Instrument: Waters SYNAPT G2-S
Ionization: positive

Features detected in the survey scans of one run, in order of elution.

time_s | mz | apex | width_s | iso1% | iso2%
600 | 453.440 | 6.4e2 | 6 | - | -
600 | 675.515 | 5.4e2 | 21 | - | -
600 | 350.255 | 4.9e2 | 9 | - | -
600 | 895.721 | 4.4e2 | 11 | - | -
600 | 787.600 | 4.3e2 | 6 | - | -
600 | 607.363 | 4.1e2 | 9 | - | -
601 | 817.666 | 1.3e3 | 8 | 56 | -
601 | 810.751 | 1.1e3 | 14 | - | -
601 | 796.737 | 9.5e2 | 22 | - | -
601 | 829.664 | 8.9e2 | 10 | 85 | -
601 | 839.285 | 7.0e2 | 6 | - | -
601 | 801.692 | 6.0e2 | 6 | - | -
601 | 792.671 | 5.9e2 | 21 | - | -
601 | 776.536 | 5.2e2 | 45 | - | -
601 | 815.712 | 5.1e2 | 7 | - | -
601 | 706.503 | 5.1e2 | 11 | 45 | -
601 | 593.416 | 5.1e2 | 23 | - | -
601 | 747.555 | 5.0e2 | 8 | - | -
601 | 790.640 | 4.8e2 | 15 | - | -
601 | 550.413 | 4.7e2 | 12 | 57 | -
601 | 837.772 | 4.7e2 | 13 | - | -
601 | 677.514 | 4.6e2 | 28 | - | -
601 | 775.618 | 4.5e2 | 22 | - | -
601 | 684.577 | 4.5e2 | 7 | - | -
601 | 845.692 | 4.5e2 | 10 | - | -
601 | 484.254 | 4.4e2 | 10 | - | -
601 | 789.597 | 4.4e2 | 9 | - | -
601 | 663.452 | 4.3e2 | 34 | - | -
601 | 488.394 | 4.1e2 | 9 | - | -
601 | 828.719 | 4.0e2 | 5 | - | -
601 | 720.519 | 4.0e2 | 8 | - | -
602 | 705.507 | 1.1e3 | 12 | 27 | 21
602 | 516.425 | 9.9e2 | 13 | 31 | -
602 | 869.699 | 8.3e2 | 7 | - | -
602 | 726.536 | 6.6e2 | 33 | - | -
602 | 827.643 | 6.6e2 | 6 | - | -
602 | 848.766 | 6.1e2 | 29 | - | -
602 | 703.545 | 5.7e2 | 18 | - | -
602 | 677.480 | 5.3e2 | 4 | - | -
602 | 891.669 | 5.0e2 | 20 | - | -
602 | 704.544 | 4.4e2 | 16 | - | -
602 | 797.627 | 4.3e2 | 20 | 50 | 53
603 | 831.680 | 9.8e2 | 20 | - | -
603 | 815.601 | 5.1e2 | 10 | - | -
603 | 746.556 | 4.3e2 | 8 | - | -
604 | 792.589 | 9.3e2 | 20 | - | -
604 | 566.463 | 4.9e2 | 6 | - | -
604 | 908.706 | 4.6e2 | 19 | - | -
604 | 783.728 | 4.0e2 | 44 | - | -
605 | 621.372 | 1.3e3 | 5 | - | -
605 | 514.534 | 9.7e2 | 5 | 47 | -
605 | 311.295 | 6.5e2 | 7 | - | -
605 | 550.418 | 4.1e2 | 24 | - | -
606 | 682.513 | 7.8e2 | 8 | - | -
606 | 427.283 | 4.7e2 | 15 | - | -
606 | 554.463 | 4.3e2 | 6 | - | -
607 | 473.399 | 2.6e3 | 7 | 37 | -
607 | 848.772 | 7.5e2 | 3 | - | -
607 | 490.425 | 7.0e2 | 7 | - | -
607 | 672.539 | 5.1e2 | 8 | - | -
607 | 600.465 | 4.2e2 | 32 | - | -
607 | 761.565 | 4.0e2 | 15 | - | -
608 | 511.354 | 2.4e3 | 6 | 30 | -
608 | 732.503 | 5.6e2 | 10 | - | -
609 | 843.692 | 8.2e2 | 29 | - | -
610 | 338.341 | 3.5e3 | 4 | - | -
610 | 551.342 | 4.1e2 | 13 | - | -
611 | 814.590 | 6.0e2 | 6 | - | -
611 | 171.147 | 5.3e2 | 4 | - | -
611 | 733.510 | 4.6e2 | 12 | - | -
612 | 577.446 | 2.9e3 | 8 | 54 | -
612 | 672.506 | 5.7e2 | 9 | - | -
612 | 794.711 | 5.0e2 | 9 | - | -
612 | 568.933 | 4.3e2 | 10 | 82 | -
612 | 793.601 | 4.2e2 | 10 | - | -
612 | 745.540 | 4.1e2 | 23 | - | -
613 | 806.720 | 4.1e2 | 13 | - | -
613 | 856.725 | 4.0e2 | 12 | - | -
615 | 684.201 | 2.2e3 | 12 | - | -
615 | 725.518 | 1.9e3 | 4 | - | -
615 | 685.203 | 1.7e3 | 12 | 59 | -
615 | 544.456 | 7.4e2 | 14 | - | -
615 | 820.736 | 7.2e2 | 35 | - | -
615 | 748.544 | 6.2e2 | 5 | - | -
615 | 523.472 | 6.0e2 | 7 | - | -
615 | 797.743 | 5.8e2 | 17 | - | -
615 | 815.702 | 5.8e2 | 9 | - | -
615 | 701.442 | 5.5e2 | 4 | - | -
615 | 658.510 | 5.3e2 | 15 | - | -
615 | 577.336 | 5.0e2 | 37 | - | -
615 | 467.458 | 4.8e2 | 11 | - | -
615 | 351.100 | 4.3e2 | 16 | - | -
616 | 703.505 | 2.4e3 | 6 | - | -
616 | 857.699 | 7.1e2 | 29 | 57 | -
616 | 793.586 | 4.5e2 | 10 | - | -
616 | 700.571 | 4.3e2 | 19 | 58 | -
617 | 681.494 | 3.3e3 | 5 | - | -
617 | 621.362 | 7.0e2 | 38 | - | -
617 | 365.136 | 5.1e2 | 21 | - | -
617 | 280.096 | 4.0e2 | 39 | - | -
618 | 645.461 | 5.7e2 | 46 | - | -
618 | 687.201 | 4.7e2 | 14 | - | -
618 | 459.282 | 4.2e2 | 9 | - | -
618 | 742.616 | 4.0e2 | 25 | - | -
619 | 659.480 | 5.2e3 | 4 | 65 | -
619 | 859.597 | 1.1e3 | 10 | - | -
619 | 804.650 | 4.4e2 | 31 | - | -
619 | 870.698 | 4.2e2 | 55 | - | -
620 | 637.467 | 5.7e3 | 4 | 66 | -
620 | 419.315 | 9.8e2 | 20 | - | -
620 | 436.319 | 8.5e2 | 5 | - | -
620 | 507.367 | 7.5e2 | 6 | - | -
620 | 770.563 | 5.5e2 | 9 | - | -
620 | 421.349 | 5.0e2 | 4 | - | -
620 | 689.530 | 4.5e2 | 8 | - | -
620 | 199.180 | 4.3e2 | 109 | - | -
621 | 615.454 | 7.3e3 | 4 | 73 | -
621 | 859.606 | 1.4e3 | 15 | 77 | 40
621 | 875.575 | 6.4e2 | 10 | 65 | -
621 | 523.338 | 5.3e2 | 10 | - | -
621 | 841.658 | 4.4e2 | 14 | 70 | -
622 | 593.441 | 8.1e3 | 5 | 62 | -
622 | 466.535 | 1.1e3 | 4 | - | -
622 | 505.183 | 9.2e2 | 40 | - | -
622 | 803.642 | 6.6e2 | 14 | - | -
622 | 719.532 | 5.8e2 | 11 | - | -
622 | 787.587 | 4.2e2 | 19 | - | -
622 | 801.636 | 4.1e2 | 29 | - | -
623 | 571.428 | 7.3e3 | 4 | 67 | -
623 | 759.221 | 1.1e3 | 20 | - | -
623 | 717.506 | 5.1e2 | 31 | - | -
624 | 549.414 | 8.0e3 | 4 | 49 | -
624 | 758.221 | 1.2e3 | 20 | - | -
624 | 816.649 | 4.7e2 | 37 | - | -
624 | 808.746 | 4.4e2 | 12 | - | -
624 | 769.709 | 4.1e2 | 33 | - | -
625 | 540.903 | 1.8e3 | 4 | - | -
625 | 1046.753 | 5.3e2 | 6 | 76 | -
625 | 597.953 | 4.4e2 | 7 | 84 | -
626 | 527.402 | 5.7e3 | 4 | - | -
626 | 606.467 | 2.7e3 | 9 | 70 | -
626 | 519.391 | 1.3e3 | 7 | - | -
626 | 533.309 | 6.6e2 | 42 | - | -
626 | 733.523 | 5.0e2 | 17 | - | -
627 | 505.389 | 4.6e3 | 4 | - | -
627 | 496.876 | 2.7e3 | 4 | 59 | -
627 | 992.746 | 1.8e3 | 4 | - | -
627 | 275.164 | 5.3e2 | 19 | - | -
627 | 1194.906 | 4.1e2 | 4 | - | -
628 | 948.718 | 3.0e3 | 4 | - | -
628 | 304.299 | 1.1e3 | 7 | - | -
628 | 1003.726 | 1.1e3 | 6 | - | -
628 | 522.597 | 6.2e2 | 82 | - | -
628 | 831.692 | 6.0e2 | 8 | - | -
629 | 904.692 | 3.8e3 | 4 | 20 | 13
629 | 958.702 | 3.2e3 | 8 | 40 | 11
629 | 1002.730 | 1.3e3 | 9 | 44 | -
629 | 796.738 | 1.2e3 | 30 | - | -
629 | 719.521 | 1.1e3 | 25 | - | -
629 | 905.688 | 1.0e3 | 6 | 48 | -
629 | 760.219 | 6.4e2 | 23 | - | -
629 | 593.419 | 4.4e2 | 6 | - | -
629 | 864.686 | 4.3e2 | 11 | - | -
631 | 860.666 | 5.1e3 | 4 | 49 | 16
631 | 959.699 | 1.2e3 | 9 | 30 | -
631 | 841.665 | 9.0e2 | 26 | - | -
631 | 829.661 | 6.9e2 | 15 | - | -
631 | 698.590 | 6.3e2 | 16 | - | -
631 | 883.713 | 5.1e2 | 9 | - | -
631 | 512.378 | 4.8e2 | 14 | - | -
631 | 824.763 | 4.5e2 | 48 | - | -
631 | 965.769 | 4.4e2 | 12 | - | -
632 | 914.676 | 4.9e3 | 9 | 51 | 18
632 | 612.556 | 1.3e3 | 6 | 44 | -
632 | 935.607 | 7.8e2 | 8 | 44 | -
632 | 539.378 | 7.5e2 | 19 | - | -
632 | 459.278 | 7.5e2 | 7 | - | -
632 | 703.547 | 5.8e2 | 40 | 52 | -
633 | 816.641 | 4.2e3 | 4 | 58 | -
633 | 447.403 | 1.1e3 | 6 | - | -
633 | 720.525 | 6.7e2 | 28 | 55 | -
633 | 857.706 | 6.5e2 | 9 | - | -
633 | 733.538 | 5.9e2 | 22 | - | -
634 | 772.612 | 4.4e3 | 4 | 60 | -
634 | 810.753 | 9.0e2 | 31 | - | -
634 | 506.316 | 8.1e2 | 49 | - | -
634 | 638.480 | 6.1e2 | 20 | - | -
634 | 964.764 | 5.3e2 | 10 | - | -
635 | 728.587 | 3.7e3 | 4 | - | -
635 | 719.516 | 8.5e2 | 11 | - | -
635 | 570.461 | 4.3e2 | 7 | - | -
636 | 870.650 | 8.2e3 | 8 | 48 | 12
636 | 610.183 | 4.6e3 | 8 | 58 | 44
636 | 891.581 | 1.0e3 | 9 | 58 | 27
636 | 587.547 | 6.3e2 | 9 | - | -
636 | 841.675 | 5.5e2 | 12 | - | -
636 | 875.607 | 4.3e2 | 4 | - | -
637 | 685.565 | 1.5e3 | 4 | - | -
637 | 714.590 | 6.0e2 | 12 | - | -
637 | 705.496 | 5.6e2 | 22 | 62 | -
